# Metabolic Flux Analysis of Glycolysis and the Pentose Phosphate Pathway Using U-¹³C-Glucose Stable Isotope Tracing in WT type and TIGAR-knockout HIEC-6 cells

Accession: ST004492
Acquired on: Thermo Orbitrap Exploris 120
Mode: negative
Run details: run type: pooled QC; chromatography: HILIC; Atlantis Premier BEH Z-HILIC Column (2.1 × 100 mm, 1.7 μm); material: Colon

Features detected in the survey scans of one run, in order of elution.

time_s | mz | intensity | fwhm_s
260 | 112.0153 | 1.4e5 | 5
260 | 140.9974 | 3.5e4 | 3
261 | 89.0244 | 2.5e5 | 5
261 | 85.0043 | 1.7e5 | 2
261 | 98.0249 | 3.3e4 | 3
261 | 119.0236 | 1.6e5 | 8
261 | 109.0156 | 1.6e5 | 3
262 | 112.0516 | 1.7e5 | 5
262 | 116.0717 | 1.3e5 | 4
262 | 82.0037 | 2.3e4 | 5
263 | 122.0346 | 5.6e4 | 3
263 | 98.9490 | 1.6e5 | 2
263 | 83.0250 | 1.2e5 | 3
264 | 84.9906 | 2.3e5 | 4
264 | 117.9287 | 1.1e5 | 3
264 | 76.9700 | 8.8e4 | 5
264 | 143.9914 | 1.0e5 | 6
264 | 105.0193 | 3.3e4 | 5
265 | 124.0073 | 3.7e4 | 2
265 | 114.9493 | 8.9e4 | 5
265 | 85.0295 | 7.2e4 | 10
265 | 120.0166 | 5.6e4 | 5
265 | 113.0244 | 3.0e4 | 10
265 | 141.1315 | 1.9e4 | 8
265 | 131.0909 | 2.5e4 | 17
266 | 112.9229 | 9.9e4 | 2
266 | 75.0087 | 8.1e4 | 5
266 | 122.0346 | 5.1e4 | 3
267 | 98.9490 | 2.3e5 | 4
267 | 112.0516 | 1.7e5 | 12
267 | 118.9183 | 8.3e4 | 2
267 | 118.9269 | 1.0e5 | 3
267 | 75.0280 | 7.8e4 | 1
267 | 80.9168 | 4.9e4 | 5
267 | 127.0512 | 2.9e4 | 1
268 | 84.9906 | 2.3e5 | 1
268 | 159.0022 | 2.1e5 | 2
268 | 131.9835 | 7.1e4 | 2
268 | 120.0347 | 4.7e4 | 1
268 | 119.9470 | 4.3e4 | 3
268 | 93.0232 | 2.7e4 | 1
268 | 87.0087 | 2.5e4 | 4
268 | 120.0380 | 1.9e4 | 3
268 | 154.9474 | 1.2e5 | 2
268 | 82.9541 | 9.5e4 | 9
268 | 75.0218 | 7.5e4 | 3
268 | 124.0073 | 7.3e4 | 3
268 | 109.9340 | 6.8e4 | 3
268 | 71.0137 | 5.5e4 | 4
268 | 84.9511 | 3.8e4 | 5
268 | 130.0510 | 2.9e4 | 3
268 | 124.0405 | 2.8e4 | 9
268 | 121.9441 | 2.0e4 | 4
268 | 150.0423 | 1.9e4 | 5
269 | 72.0091 | 1.6e5 | 3
269 | 126.0309 | 6.2e4 | 28
269 | 89.9257 | 2.4e4 | 3
269 | 149.0459 | 2.2e4 | 3
270 | 133.0394 | 8.2e4 | 9
270 | 148.0502 | 6.1e4 | 11
270 | 108.0315 | 1.6e5 | 19
270 | 92.0254 | 1.2e5 | 15
270 | 94.0240 | 1.0e5 | 7
270 | 134.0236 | 8.6e4 | 7
270 | 71.0138 | 8.1e4 | 4
270 | 72.9931 | 7.6e4 | 4
270 | 131.0238 | 7.2e4 | 7
270 | 133.0269 | 7.1e4 | 12
270 | 142.0386 | 6.8e4 | 3
270 | 134.9875 | 5.2e4 | 12
270 | 94.0159 | 3.8e4 | 6
270 | 98.0248 | 2.3e5 | 5
270 | 121.0349 | 2.1e5 | 9
270 | 123.0185 | 1.6e5 | 8
270 | 97.0407 | 1.3e5 | 3
270 | 82.0284 | 1.2e5 | 11
270 | 122.0346 | 1.1e5 | 6
270 | 103.0176 | 9.5e4 | 5
270 | 107.0253 | 7.3e4 | 2
270 | 142.0164 | 6.8e4 | 5
270 | 130.0285 | 5.6e4 | 4
270 | 93.0095 | 5.3e4 | 10
270 | 147.0427 | 5.3e4 | 5
270 | 150.0182 | 4.1e4 | 6
270 | 110.0249 | 3.1e4 | 4
271 | 73.0295 | 2.2e5 | 10
271 | 132.9236 | 2.1e5 | 2
271 | 79.0175 | 1.7e5 | 8
271 | 101.9338 | 1.3e5 | 2
271 | 134.8945 | 1.3e5 | 7
271 | 107.0125 | 1.1e5 | 7
271 | 134.0347 | 8.1e4 | 12
271 | 157.0392 | 7.8e4 | 6
271 | 98.9391 | 7.4e4 | 3
271 | 129.0323 | 7.3e4 | 3
271 | 110.0379 | 6.9e4 | 2
271 | 136.8915 | 6.3e4 | 6
271 | 113.9264 | 6.3e4 | 2
271 | 70.0298 | 5.6e4 | 4
271 | 95.0363 | 5.3e4 | 6
271 | 100.0404 | 4.6e4 | 5
271 | 86.0247 | 1.2e5 | 4
271 | 122.0233 | 8.2e4 | 7
271 | 141.9237 | 5.1e4 | 16
271 | 123.9020 | 4.6e4 | 50
271 | 159.0423 | 4.5e4 | 8
271 | 114.9205 | 3.8e4 | 68
272 | 116.0717 | 1.5e5 | 12
272 | 156.9908 | 5.0e4 | 63
272 | 156.0188 | 4.9e4 | 5
272 | 107.0364 | 4.1e4 | 4
272 | 112.0153 | 2.5e5 | 8
272 | 134.0108 | 2.1e5 | 9
272 | 92.0128 | 2.0e5 | 15
272 | 90.0097 | 1.3e5 | 7
272 | 106.0285 | 1.2e5 | 10
272 | 96.0091 | 9.6e4 | 5
272 | 149.0344 | 8.8e4 | 8
272 | 146.9874 | 7.8e4 | 8
272 | 123.0313 | 6.2e4 | 4
272 | 136.0151 | 6.0e4 | 3
272 | 83.0125 | 5.3e4 | 7
272 | 94.0047 | 4.3e4 | 10
272 | 118.9268 | 1.6e5 | 5
272 | 111.0312 | 5.5e4 | 6
272 | 94.0177 | 4.5e4 | 8
273 | 112.9993 | 1.8e5 | 16
273 | 119.0365 | 8.7e4 | 8
273 | 137.0105 | 5.8e4 | 15
273 | 142.0511 | 3.0e4 | 3
273 | 97.0043 | 2.4e4 | 3
273 | 125.8999 | 2.2e4 | 3
273 | 124.0153 | 2.0e4 | 4
273 | 99.9941 | 4.3e4 | 5
273 | 127.9892 | 3.7e4 | 7
273 | 159.9393 | 3.1e4 | 5
273 | 85.9996 | 2.6e4 | 6
274 | 145.0798 | 4.9e4 | 2
274 | 126.9051 | 4.6e4 | 12
274 | 141.0242 | 7.6e4 | 7
274 | 120.0371 | 2.7e4 | 3
274 | 141.0350 | 2.3e4 | 3
274 | 149.0232 | 1.9e4 | 12
274 | 143.0212 | 9.1e4 | 13
274 | 80.9168 | 7.0e4 | 3
274 | 78.9189 | 6.6e4 | 3
274 | 119.9470 | 3.6e4 | 3
274 | 93.0226 | 2.8e4 | 3
274 | 135.8948 | 2.3e4 | 3
275 | 105.0193 | 2.1e5 | 9
275 | 75.0087 | 1.9e5 | 9
275 | 156.9445 | 1.1e5 | 24
275 | 154.9474 | 5.2e4 | 4
275 | 120.0372 | 2.2e4 | 3
275 | 136.0333 | 4.8e4 | 5
275 | 99.0064 | 4.8e4 | 13
275 | 132.8678 | 2.6e4 | 11
276 | 84.9906 | 2.3e5 | 3
276 | 114.9493 | 1.9e5 | 11
276 | 84.0454 | 1.0e5 | 4
276 | 128.0484 | 2.9e4 | 2
276 | 78.9590 | 1.5e5 | 2
276 | 104.0352 | 1.4e5 | 2
276 | 114.0195 | 8.3e4 | 1
276 | 149.0457 | 2.7e4 | 7
276 | 127.0455 | 2.2e4 | 2
276 | 97.0408 | 2.0e4 | 4
277 | 93.0458 | 6.2e4 | 4
277 | 122.0345 | 4.8e4 | 2
277 | 136.0515 | 3.0e4 | 3
277 | 133.0506 | 2.5e4 | 5
277 | 112.0380 | 2.0e4 | 3
277 | 75.0087 | 2.3e5 | 3
277 | 152.9958 | 1.2e5 | 3
277 | 94.9806 | 9.7e4 | 7
277 | 111.0200 | 8.2e4 | 32
277 | 137.0358 | 7.2e4 | 6
277 | 133.0141 | 6.5e4 | 7
277 | 76.9700 | 5.8e4 | 5
277 | 158.0432 | 4.1e4 | 3
277 | 115.0037 | 3.5e4 | 13
277 | 155.0593 | 3.3e4 | 4
277 | 110.0724 | 3.1e4 | 3
277 | 145.0981 | 2.6e4 | 4
277 | 105.0385 | 8.1e4 | 1
277 | 153.0280 | 5.5e4 | 2
277 | 144.0275 | 4.7e4 | 2
277 | 87.0563 | 3.3e4 | 3
278 | 102.0561 | 2.2e5 | 3
278 | 95.0251 | 1.9e5 | 4
278 | 144.0315 | 1.8e5 | 37
278 | 109.0156 | 1.8e5 | 5
278 | 114.9493 | 1.5e5 | 8
278 | 70.0298 | 8.1e4 | 2
278 | 71.0251 | 3.1e4 | 2
279 | 112.0152 | 1.6e5 | 8
279 | 115.9207 | 1.5e5 | 2
279 | 79.0176 | 8.6e4 | 8
279 | 122.0723 | 8.5e4 | 7
279 | 122.0346 | 7.0e4 | 2
